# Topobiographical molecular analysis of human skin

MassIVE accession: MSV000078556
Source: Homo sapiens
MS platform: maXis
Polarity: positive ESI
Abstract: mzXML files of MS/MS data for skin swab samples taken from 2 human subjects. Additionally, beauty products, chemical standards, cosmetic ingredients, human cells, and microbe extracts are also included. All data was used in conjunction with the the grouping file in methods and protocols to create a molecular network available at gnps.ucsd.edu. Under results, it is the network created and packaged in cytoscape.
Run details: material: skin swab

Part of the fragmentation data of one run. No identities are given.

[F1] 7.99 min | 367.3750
over 30% at m/z 365.137.
up to 5% at m/z 243.104, 241.193, 157.104, 109.101, 91.054.

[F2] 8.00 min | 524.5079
over 30% at m/z 508.427, 507.426.
5 to 30% at m/z 509.430, 313.310, 283.175, 221.138, 177.112, 133.085.
up to 5% at m/z 463.397, 357.338, 284.179, 265.163, 239.150, 225.258.

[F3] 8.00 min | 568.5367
over 30% at m/z 552.454, 551.452.
5 to 30% at m/z 553.453, 328.203, 327.199, 313.306, 310.188, 283.173, 269.277, 265.165, 225.263, 177.113, 133.089.
up to 5% at m/z 141.158.

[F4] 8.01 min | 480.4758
over 30% at m/z 463.399.
5 to 30% at m/z 465.407, 464.404, 357.338, 313.309, 269.286, 239.150, 177.111, 134.087, 133.087.
up to 5% at m/z 419.372, 240.153, 221.143, 153.167.

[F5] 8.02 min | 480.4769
over 30% at m/z 463.399.
5 to 30% at m/z 464.402, 313.310, 239.149, 177.112, 133.085.
up to 5% at m/z 465.407, 357.334, 240.152, 225.255, 221.139, 151.094.

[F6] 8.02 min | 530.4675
over 30% at m/z 498.392, 498.362, 497.390, 491.371, 490.283, 463.395, 365.133, 273.206, 252.184, 228.165, 227.196, 215.166, 180.106, 157.127.

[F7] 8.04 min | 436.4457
over 30% at m/z 419.373.
5 to 30% at m/z 420.376, 313.309, 195.123, 177.112, 133.086.
up to 5% at m/z 421.381, 225.259, 196.127.

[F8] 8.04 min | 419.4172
over 30% at m/z 195.122, 177.112, 133.085.
5 to 30% at m/z 417.265, 337.111, 313.302, 225.250, 197.129, 196.121, 177.019, 169.193, 155.179, 151.097, 99.118.

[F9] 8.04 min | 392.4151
over 30% at m/z 375.346, 151.096.
5 to 30% at m/z 377.345, 376.348, 269.284, 152.099, 142.167, 133.085, 127.151.
up to 5% at m/z 313.306, 295.230, 251.044, 135.093, 111.115.

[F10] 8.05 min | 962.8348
over 30% at m/z 945.696, 876.699, 849.528, 825.907, 710.420, 624.346, 623.328, 532.354, 335.218, 289.276, 247.127, 232.189, 173.153, 151.115.

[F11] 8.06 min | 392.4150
over 30% at m/z 375.347, 151.097, 133.086.
5 to 30% at m/z 376.348, 313.310, 152.100, 107.069.
up to 5% at m/z 377.354, 331.175, 269.284, 225.259, 155.176, 141.169, 111.115.

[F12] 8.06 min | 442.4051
over 30% at m/z 439.353, 422.360, 418.077, 315.260, 269.228, 260.171, 253.249, 217.197, 206.197, 148.089, 141.163, 141.071, 123.117, 105.065.

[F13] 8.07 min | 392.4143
over 30% at m/z 375.345, 151.097.
5 to 30% at m/z 378.350, 376.349, 314.309, 313.312, 281.224, 195.122, 157.099, 152.104, 149.968, 149.030, 142.845, 133.085.

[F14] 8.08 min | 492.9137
over 30% at m/z 490.380, 484.851, 484.350, 482.369, 481.870, 272.199, 214.157, 173.154, 115.112.
5 to 30% at m/z 491.381, 485.352, 272.696, 243.177, 231.198.

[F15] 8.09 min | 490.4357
over 30% at m/z 484.851, 484.349, 482.870, 482.372, 481.872, 298.739, 272.201, 214.150, 173.153, 115.109.
5 to 30% at m/z 301.216, 289.236, 243.174, 231.196.

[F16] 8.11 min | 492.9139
over 30% at m/z 491.387, 485.355, 484.851, 484.349, 482.374, 481.873, 243.173, 231.195, 173.154, 115.111.
5 to 30% at m/z 490.384, 482.875, 272.196, 214.155.

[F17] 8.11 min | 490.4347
over 30% at m/z 484.849, 484.349, 482.373, 481.871, 243.177, 173.154.
5 to 30% at m/z 482.871, 298.739, 269.720, 233.173, 231.197, 214.155, 117.093, 115.112.

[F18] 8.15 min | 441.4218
over 30% at m/z 425.371, 399.352, 233.171, 227.175, 219.174, 183.053, 149.096, 137.132, 133.098, 123.118, 121.100, 119.088, 107.085, 105.068.

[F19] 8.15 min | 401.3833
over 30% at m/z 399.307, 384.323, 365.319, 317.328, 315.239, 292.273, 291.275, 260.252, 189.155, 181.105, 147.113, 129.068, 109.099, 107.084.

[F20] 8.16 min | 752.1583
over 30% at m/z 750.468, 743.563, 743.056, 601.445, 458.022, 369.257, 337.103, 313.198, 136.086, 115.110, 115.079.
5 to 30% at m/z 749.588, 591.520, 205.043.

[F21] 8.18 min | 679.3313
over 30% at m/z 365.135, 337.105.
5 to 30% at m/z 367.138, 366.139, 338.104.
up to 5% at m/z 676.186, 589.940, 513.312, 415.229, 365.652, 309.273, 177.117, 148.882, 125.099.

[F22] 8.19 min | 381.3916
over 30% at m/z 379.312, 301.295, 275.276, 214.173, 185.134, 161.134, 160.114, 147.119, 145.102, 135.116, 133.099, 130.074, 117.069, 109.106.

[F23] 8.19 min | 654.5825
over 30% at m/z 338.107, 337.106.
5 to 30% at m/z 652.448, 651.446, 637.501, 635.472, 339.110, 338.231, 311.297, 284.263, 177.114, 153.128, 133.086, 113.079.

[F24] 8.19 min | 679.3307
over 30% at m/z 366.138, 365.136, 337.105.
5 to 30% at m/z 367.141, 339.113, 338.108.
up to 5% at m/z 677.460, 661.466, 209.120.

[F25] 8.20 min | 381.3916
over 30% at m/z 315.302, 297.260, 241.195, 206.202, 201.090, 187.147, 173.133, 159.116, 145.099, 129.068, 123.116, 121.067, 117.070, 105.071.

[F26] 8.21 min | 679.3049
over 30% at m/z 365.135, 337.105.
5 to 30% at m/z 366.139, 338.109.
up to 5% at m/z 677.350, 641.339, 411.703, 367.143, 339.112, 336.920, 336.723, 289.191, 204.150, 175.137.

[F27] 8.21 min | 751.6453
over 30% at m/z 749.480, 173.155.
5 to 30% at m/z 748.469, 746.048, 743.037, 491.566, 462.369, 405.318, 231.196, 175.132, 147.109, 133.088, 117.090, 115.109.

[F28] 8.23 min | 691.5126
over 30% at m/z 691.513, 689.503, 688.541, 653.451, 607.500, 504.334, 483.372, 415.238, 397.219, 241.166, 233.190, 228.129, 167.094, 109.102.

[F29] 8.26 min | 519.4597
over 30% at m/z 513.872, 511.392, 510.891, 173.154.
5 to 30% at m/z 513.370, 511.897, 301.219, 298.739, 272.197, 251.184, 233.174, 231.193, 117.089, 115.110.

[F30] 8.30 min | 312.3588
over 30% at m/z 149.060, 105.034.
5 to 30% at m/z 305.067, 277.218, 273.226, 181.124, 171.104, 95.086.
